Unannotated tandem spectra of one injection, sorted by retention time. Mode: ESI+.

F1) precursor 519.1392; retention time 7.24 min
299.0616:999 167.0556:492 91.0578:316 344.9759:267 359.0296:155 281.0511:128 300.0634:119 239.0950:108 149.0449:105 73.0475:53

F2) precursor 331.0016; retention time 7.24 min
269.2668:999 98.9846:372 268.2635:142 270.2700:111 302.8670:42

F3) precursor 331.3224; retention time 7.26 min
269.2667:999 98.9846:690 270.2697:236 268.2635:165 258.8771:73 302.8668:71 176.9891:60

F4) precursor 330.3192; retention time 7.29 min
268.2634:999 269.2667:781 98.9846:242

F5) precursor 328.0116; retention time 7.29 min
268.2632:999 98.9846:969 174.9921:110

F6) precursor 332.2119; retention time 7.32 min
270.2699:999 332.2125:728 98.9846:637 269.2668:293 304.8644:152 268.2632:132 260.8751:117 271.2728:104 210.0561:87 176.9892:73

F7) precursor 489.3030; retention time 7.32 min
489.3038:999 264.0401:110 184.0738:44 362.7820:15 360.0614:13 104.1072:11 418.9939:11 268.1393:10 236.1833:10 138.0535:9

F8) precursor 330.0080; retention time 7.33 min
268.2634:999 269.2667:207 98.9846:118

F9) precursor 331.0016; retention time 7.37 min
269.2668:999 98.9846:300 268.2635:148 270.2700:106

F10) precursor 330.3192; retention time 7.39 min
268.2633:999 269.2666:648 98.9846:176

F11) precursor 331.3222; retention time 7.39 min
269.2666:999 98.9846:527 270.2697:226 268.2633:154 302.8668:61 258.8771:53 176.9890:52

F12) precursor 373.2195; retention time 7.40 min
373.2199:999 91.0579:199 287.0069:101 73.0474:50 93.0546:43 357.0672:26 264.8799:25 270.9761:23 305.0176:22 285.0092:22

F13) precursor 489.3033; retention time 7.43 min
489.3039:999 264.0397:118 184.0733:46 104.1075:21 362.7788:19 360.0614:13 418.9956:12 155.8362:11 71.1006:11 76.1034:9

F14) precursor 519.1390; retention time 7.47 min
299.0615:999 167.0554:477 91.0579:298 344.9760:240 67.0341:171 300.0628:143 359.0286:134 149.0452:117 281.0511:106 239.0949:52

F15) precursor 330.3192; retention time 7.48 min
268.2635:999 269.2668:624 98.9846:141

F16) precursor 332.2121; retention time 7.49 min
270.2699:999 332.2126:671 98.9846:532 269.2667:303 304.8645:131 260.8750:118 268.2634:114 271.2726:106 210.0564:85 228.0670:52

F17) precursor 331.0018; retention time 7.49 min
269.2668:999 98.9846:275 268.2635:140 270.2699:100

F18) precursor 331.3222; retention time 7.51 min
269.2668:999 98.9846:553 270.2699:255 268.2635:160 302.8669:64 258.8771:60 176.9891:43

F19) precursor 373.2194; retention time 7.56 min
373.2199:999 91.0579:205 287.0074:112 73.0474:46 93.0546:40 285.0100:32 357.0681:30 305.0191:23 278.8646:22 270.9763:22

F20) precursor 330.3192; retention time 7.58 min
268.2635:999 269.2668:774 98.9846:174

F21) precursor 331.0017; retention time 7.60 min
269.2669:999 98.9846:283 268.2636:153 270.2699:105

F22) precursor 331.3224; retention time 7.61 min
269.2668:999 98.9846:447 270.2699:217 268.2635:155 302.8670:56 258.8771:46

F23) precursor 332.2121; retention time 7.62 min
270.2701:999 332.2127:635 98.9847:534 269.2669:292 304.8647:138 271.2726:107 268.2636:106 260.8752:98 210.0560:69 176.9892:52

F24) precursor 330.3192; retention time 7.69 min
268.2634:999 269.2667:671 98.9846:148

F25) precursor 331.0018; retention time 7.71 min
269.2668:999 98.9846:259 268.2635:149 270.2699:112

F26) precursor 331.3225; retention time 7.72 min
269.2667:999 98.9846:455 270.2698:219 268.2634:159 302.8671:58 258.8772:45

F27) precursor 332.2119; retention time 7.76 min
270.2699:999 332.2126:627 98.9846:419 269.2669:272 268.2637:116 304.8650:115 260.8746:99 271.2723:87 210.0563:64 303.8669:47

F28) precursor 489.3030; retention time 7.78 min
489.3037:999 264.0396:107 184.0735:47 362.7799:18 457.9008:12 418.9955:12 281.2652:10

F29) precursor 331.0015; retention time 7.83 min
269.2667:999 98.9846:254 268.2635:152 270.2698:101

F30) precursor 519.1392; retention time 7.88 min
299.0618:999 167.0555:434 344.9767:253 91.0579:217 149.0448:105 359.0282:102 281.0507:101 300.0631:87 73.0475:72 447.2917:65

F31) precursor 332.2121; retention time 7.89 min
270.2700:999 332.2126:600 98.9846:412 269.2669:261 268.2633:133 304.8647:126 260.8746:105 271.2729:92 210.0563:60 303.8672:45

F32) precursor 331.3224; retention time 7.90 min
269.2668:999 98.9846:479 270.2699:222 268.2635:159 302.8669:50 258.8770:49 176.9892:44

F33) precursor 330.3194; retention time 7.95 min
268.2634:999 269.2667:754 98.9846:165

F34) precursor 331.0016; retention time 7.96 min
269.2669:999 98.9847:236 268.2635:150 270.2700:110

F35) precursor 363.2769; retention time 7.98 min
266.2479:999 302.2243:733 297.0644:130 267.2518:71 303.2274:40

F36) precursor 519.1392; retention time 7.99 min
299.0617:999 167.0554:467 91.0578:305 344.9767:271 149.0450:120 281.0514:120 359.0284:109 300.0622:63 239.0947:58 447.2922:49

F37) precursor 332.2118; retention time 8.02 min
270.2700:999 332.2128:585 98.9847:445 269.2671:276 268.2632:117 304.8644:113 260.8751:112 271.2730:98 210.0564:57 303.8678:46

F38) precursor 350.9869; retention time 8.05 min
101.0601:999 290.2453:585 274.8722:463 274.9792:399 350.9870:383 139.0158:262 272.9823:165 59.0500:147 212.8719:96 196.9746:83

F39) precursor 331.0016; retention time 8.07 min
269.2668:999 98.9846:255 268.2634:145 270.2697:101

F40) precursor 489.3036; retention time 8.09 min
489.3042:999 264.0399:103 184.0732:46 362.7818:16 229.8900:13 223.9599:13 190.0687:12 350.9827:11 296.6874:11 153.1676:10

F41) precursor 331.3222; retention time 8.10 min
269.2667:999 98.9846:449 270.2698:235 268.2634:149 302.8668:53 258.8770:49 176.9892:40

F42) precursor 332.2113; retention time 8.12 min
270.2698:999 332.2123:586 98.9846:436 269.2668:291 304.8642:132 268.2633:107 271.2724:106 260.8750:105 210.0569:46 259.8771:42

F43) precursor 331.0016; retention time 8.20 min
269.2668:999 98.9846:207 268.2635:151 270.2699:108

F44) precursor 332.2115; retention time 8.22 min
270.2699:999 332.2125:564 98.9846:423 269.2668:262 268.2632:120 304.8643:108 271.2729:102 260.8746:102 210.0567:47

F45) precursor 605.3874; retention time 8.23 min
605.3872:999 104.1070:20 69.8803:17 535.3031:16

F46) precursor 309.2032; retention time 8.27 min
59.0500:999 309.2034:231 117.0913:133 57.0344:75

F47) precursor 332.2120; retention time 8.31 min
270.2700:999 332.2125:585 98.9846:405 269.2668:270 268.2635:122 304.8647:113 260.8748:105 271.2728:104 210.0571:55 303.8667:42

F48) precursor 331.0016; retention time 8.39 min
269.2668:999 98.9846:259 268.2635:152 270.2700:103

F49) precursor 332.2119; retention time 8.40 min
270.2699:999 332.2126:554 98.9846:381 269.2668:288 304.8645:114 268.2636:112 271.2730:93 260.8746:83 210.0562:53 176.9892:41

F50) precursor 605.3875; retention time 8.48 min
605.3884:999 441.1505:21 329.7663:19 213.9161:18 90.8728:17 157.0724:17 98.0601:17 107.9041:17

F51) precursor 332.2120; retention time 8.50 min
270.2700:999 332.2126:483 98.9846:387 269.2669:287 268.2637:113 304.8646:96 271.2729:90 260.8751:90 176.9892:41 303.8663:40

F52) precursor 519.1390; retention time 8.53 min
299.0619:999 167.0553:403 344.9772:278 91.0580:249 149.0452:132 239.0949:127 281.0511:120 300.0623:102 359.0289:100 223.0641:55

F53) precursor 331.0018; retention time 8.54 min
269.2669:999 98.9847:213 268.2637:137 270.2701:105

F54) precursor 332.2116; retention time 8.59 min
270.2701:999 332.2126:530 98.9847:375 269.2669:264 304.8649:120 268.2638:110 260.8749:96 271.2732:92 303.8671:49 210.0563:49

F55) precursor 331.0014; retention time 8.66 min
269.2670:999 98.9847:206 268.2637:140 270.2701:103

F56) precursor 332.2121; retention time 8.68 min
270.2700:999 332.2126:525 98.9846:341 269.2669:287 268.2636:123 304.8646:108 271.2729:107 260.8747:83

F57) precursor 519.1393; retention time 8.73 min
299.0619:999 167.0554:441 344.9762:279 91.0577:261 300.0631:150 149.0451:146 359.0277:117 281.0516:101 239.0947:84 73.0474:77

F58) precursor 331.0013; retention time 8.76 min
269.2668:999 98.9846:199 268.2634:150 270.2697:102

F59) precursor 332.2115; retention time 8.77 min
270.2701:999 332.2128:553 98.9846:363 269.2670:276 268.2636:134 304.8650:122 271.2732:99 260.8753:97 303.8672:45 210.0564:45

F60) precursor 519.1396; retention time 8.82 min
299.0618:999 167.0555:426 91.0579:291 344.9776:266 300.0629:127 281.0519:112 149.0450:110 239.0957:109 359.0293:53 225.0431:43

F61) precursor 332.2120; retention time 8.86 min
270.2699:999 332.2125:506 98.9846:371 269.2669:280 268.2635:117 304.8648:110 271.2729:103 260.8751:96 176.9890:43 210.0562:40

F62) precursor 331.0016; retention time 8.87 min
269.2668:999 98.9846:196 268.2635:150 270.2699:100

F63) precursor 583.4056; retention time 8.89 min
101.0602:999 59.0499:150

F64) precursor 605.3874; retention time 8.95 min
605.3884:999 104.1074:17 263.7688:14 229.2114:14 217.0689:13 75.9450:13

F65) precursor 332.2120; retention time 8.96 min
270.2701:999 332.2127:469 98.9847:359 269.2672:278 268.2636:125 304.8646:106 271.2731:102 260.8747:80

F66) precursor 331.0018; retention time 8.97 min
269.2669:999 98.9847:207 268.2636:143 270.2700:109

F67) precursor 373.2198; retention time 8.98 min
373.2200:999 91.0580:189 287.0072:109 73.0475:44 93.0547:39 285.0099:27 357.0684:24 286.0108:23 278.8648:22 305.0191:12

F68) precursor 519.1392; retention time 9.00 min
299.0616:999 167.0557:413 91.0579:248 344.9774:225 149.0447:162 359.0283:111 281.0516:101 184.0741:98 239.0950:59 104.1074:47

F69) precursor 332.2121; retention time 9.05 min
270.2701:999 332.2128:502 98.9847:364 269.2670:289 268.2637:125 271.2733:96 260.8750:90 304.8646:90 210.0564:46 303.8666:44

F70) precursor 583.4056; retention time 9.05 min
101.0602:999 59.0500:162

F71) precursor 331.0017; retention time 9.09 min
269.2670:999 98.9847:162 268.2637:142 270.2701:108

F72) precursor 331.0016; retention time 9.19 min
269.2669:999 98.9846:199 268.2635:152 270.2699:109

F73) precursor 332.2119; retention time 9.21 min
270.2700:999 332.2127:493 98.9846:346 269.2669:286 268.2635:128 304.8645:104 271.2727:99 260.8748:97 210.0565:43

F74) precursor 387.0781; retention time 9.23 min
274.9530:999 287.1467:359 149.0234:311 212.9526:234 256.9424:222 59.0612:191 278.8703:70 230.9635:63 247.0945:58 60.0816:53

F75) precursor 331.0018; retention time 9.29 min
269.2669:999 98.9846:189 268.2636:148 270.2701:104

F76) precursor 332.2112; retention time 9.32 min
270.2701:999 332.2126:473 98.9846:374 269.2669:297 268.2636:120 304.8645:115 271.2730:97 260.8751:90 210.0559:44

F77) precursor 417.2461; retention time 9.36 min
417.2457:999 371.2393:56 255.1569:17 171.9076:15 52.0612:15 59.0498:15 232.0292:14 52.0129:13

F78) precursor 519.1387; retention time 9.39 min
299.0618:999 167.0556:473 91.0577:303 344.9768:186 149.0450:165 359.0280:146 281.0500:116 239.0951:58 299.0296:54 73.0473:51

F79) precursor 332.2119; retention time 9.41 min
270.2700:999 332.2128:454 98.9846:345 269.2668:283 268.2635:112 271.2729:98 304.8647:96 260.8751:77

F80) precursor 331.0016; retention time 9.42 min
269.2669:999 98.9847:178 268.2636:144 270.2701:105

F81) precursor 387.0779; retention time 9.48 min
274.9530:999 287.1466:313 149.0235:264 212.9526:228 256.9421:190 59.0612:158 60.0816:65 275.9561:57 263.0896:51 247.0947:48

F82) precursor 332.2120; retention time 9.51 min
270.2700:999 332.2127:440 98.9847:305 269.2671:286 268.2635:119 304.8651:104 271.2729:96 260.8749:93

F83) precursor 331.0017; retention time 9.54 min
269.2668:999 98.9846:168 268.2636:146 270.2700:100

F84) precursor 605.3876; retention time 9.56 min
605.3872:999 104.1072:22 334.8507:18 203.1631:16 57.0672:16

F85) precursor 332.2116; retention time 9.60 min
270.2701:999 332.2129:455 98.9847:344 269.2670:300 268.2638:117 304.8646:101 271.2732:92 260.8750:84 303.8669:42

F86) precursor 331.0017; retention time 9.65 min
269.2668:999 98.9847:178 268.2636:145 270.2701:111

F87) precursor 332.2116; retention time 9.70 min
270.2701:999 332.2127:468 98.9847:312 269.2669:284 268.2635:121 304.8646:109 271.2728:96 260.8748:94 210.0566:40

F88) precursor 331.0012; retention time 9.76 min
269.2669:999 98.9846:158 268.2636:146 270.2700:105

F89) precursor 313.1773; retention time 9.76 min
268.2635:999 254.8819:446 298.8719:400 313.1807:138 280.8607:118 269.2671:105 282.2786:90 91.0548:84 236.8711:78 299.0616:52

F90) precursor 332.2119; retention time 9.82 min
270.2700:999 332.2126:450 98.9846:279 269.2668:276 268.2636:116 304.8645:98 271.2729:96 260.8746:88 303.8677:40

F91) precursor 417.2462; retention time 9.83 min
417.2466:999 282.2793:101 371.2422:65 283.2831:24 316.2091:18 149.0228:17 289.0165:17 358.7809:17 114.9873:16 286.9946:16

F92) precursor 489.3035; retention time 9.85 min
489.3036:999 362.7831:52 264.0403:47 184.0737:25 336.8041:20 440.8175:13 436.0763:12 364.7430:11 73.8953:11 104.1076:9

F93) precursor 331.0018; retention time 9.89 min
269.2668:999 98.9846:160 268.2635:147 270.2699:98

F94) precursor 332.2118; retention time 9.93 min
270.2701:999 332.2128:418 98.9846:293 269.2668:275 268.2636:111 271.2725:111 304.8645:104 260.8749:93

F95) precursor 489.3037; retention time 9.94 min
489.3037:999 184.0737:101 264.0406:69 362.7835:18 388.7447:12 104.1077:12 280.1483:12 270.1347:10 151.9771:10 191.0143:10

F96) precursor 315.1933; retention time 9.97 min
256.8791:999 300.8689:984 254.2482:558 254.2118:551 269.2671:320 282.8580:246 301.0009:193 301.8700:177 238.8685:157 257.8806:150

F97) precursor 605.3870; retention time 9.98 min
605.3877:999 66.9639:103 119.8407:15 51.0503:15 104.1073:15 195.8044:15 122.1192:13

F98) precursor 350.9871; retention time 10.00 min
290.2452:999 101.0602:987 350.9866:511 274.8717:410 274.9795:391 139.0155:310 272.9818:295 59.0500:150 256.8618:91 258.8774:85

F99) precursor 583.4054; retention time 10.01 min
101.0601:999 59.0499:215 99.0442:47

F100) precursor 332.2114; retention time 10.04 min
270.2701:999 332.2128:428 269.2669:291 98.9847:275 268.2638:119 271.2728:113 304.8650:100 260.8748:92

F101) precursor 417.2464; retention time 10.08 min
417.2459:999 371.2387:68 226.8931:21 402.1596:19 184.0724:19 404.8839:17 366.3409:16

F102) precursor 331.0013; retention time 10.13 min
269.2668:999 98.9846:178 268.2634:136 270.2699:107

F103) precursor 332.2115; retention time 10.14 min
270.2699:999 332.2127:424 269.2668:291 98.9846:265 268.2635:118 271.2727:100 304.8646:91 260.8749:86

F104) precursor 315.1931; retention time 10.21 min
256.8789:999 300.8687:890 254.2482:482 254.2121:463 269.2669:309 282.8584:229 301.0011:159 257.8803:144 238.8681:131 301.8695:115

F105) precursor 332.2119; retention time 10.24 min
270.2699:999 332.2125:419 269.2667:283 98.9846:275 268.2633:115 304.8644:109 271.2727:101 260.8748:89

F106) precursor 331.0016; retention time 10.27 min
269.2668:999 98.9846:162 268.2635:150 270.2698:104

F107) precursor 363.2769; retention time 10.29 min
302.2244:999 266.2476:982 297.0639:292 253.0747:94 303.2276:90 267.2514:90 279.0539:84 266.2191:43 271.0859:42 336.8039:41

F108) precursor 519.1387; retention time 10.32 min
299.0618:999 167.0555:454 91.0578:316 344.9763:270 149.0451:131 300.0625:121 281.0500:105 239.0959:61 345.9737:54 73.0473:54

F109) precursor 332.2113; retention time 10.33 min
270.2699:999 332.2125:409 98.9846:300 269.2667:282 268.2634:126 271.2727:105 304.8645:93 260.8746:73

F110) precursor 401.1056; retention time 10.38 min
168.0767:999 127.0325:779 401.1050:569 202.0645:443 234.0365:257 201.0567:229 170.0925:134 156.0590:101 357.1405:75 128.0406:74

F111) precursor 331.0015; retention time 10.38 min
269.2668:999 98.9846:155 268.2634:149 270.2698:105

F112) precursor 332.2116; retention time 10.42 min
270.2699:999 332.2125:408 269.2668:294 98.9846:266 268.2634:120 304.8644:103 271.2726:95 260.8751:94

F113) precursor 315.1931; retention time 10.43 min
256.8789:999 300.8688:876 254.2118:552 254.2480:516 269.2668:313 282.8578:239 238.8687:159 301.0013:145 257.8805:141 301.8705:124

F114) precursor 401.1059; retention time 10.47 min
168.0768:999 127.0326:824 401.1047:587 202.0645:478 201.0566:254 234.0365:241 170.0925:143 357.1401:122 156.0587:98 128.0407:85

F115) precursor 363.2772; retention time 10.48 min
302.2243:999 266.2479:798 297.0647:171 267.2517:63 253.0759:58

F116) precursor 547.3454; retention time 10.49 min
547.3454:999 269.2105:23 220.9379:19 184.0730:17 133.0854:16 154.9988:16 89.0603:15 376.0884:15 334.3335:15 123.1496:14

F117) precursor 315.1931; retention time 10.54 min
256.8788:999 300.8685:864 254.2119:499 254.2482:477 269.2668:318 282.8579:238 297.1825:199 238.8674:156 301.0015:136 301.8714:131

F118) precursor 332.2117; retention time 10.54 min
270.2699:999 332.2125:405 269.2668:277 98.9846:260 271.2728:106 268.2635:100 304.8645:100 260.8748:83 313.1470:67

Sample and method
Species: Bathymodiolus childressi
Acquired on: Q Exactive
Preparation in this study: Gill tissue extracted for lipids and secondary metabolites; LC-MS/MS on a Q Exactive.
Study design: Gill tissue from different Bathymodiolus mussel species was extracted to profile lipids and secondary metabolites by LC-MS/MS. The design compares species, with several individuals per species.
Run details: material: gill tissue
Project: Bathymodiolus comp
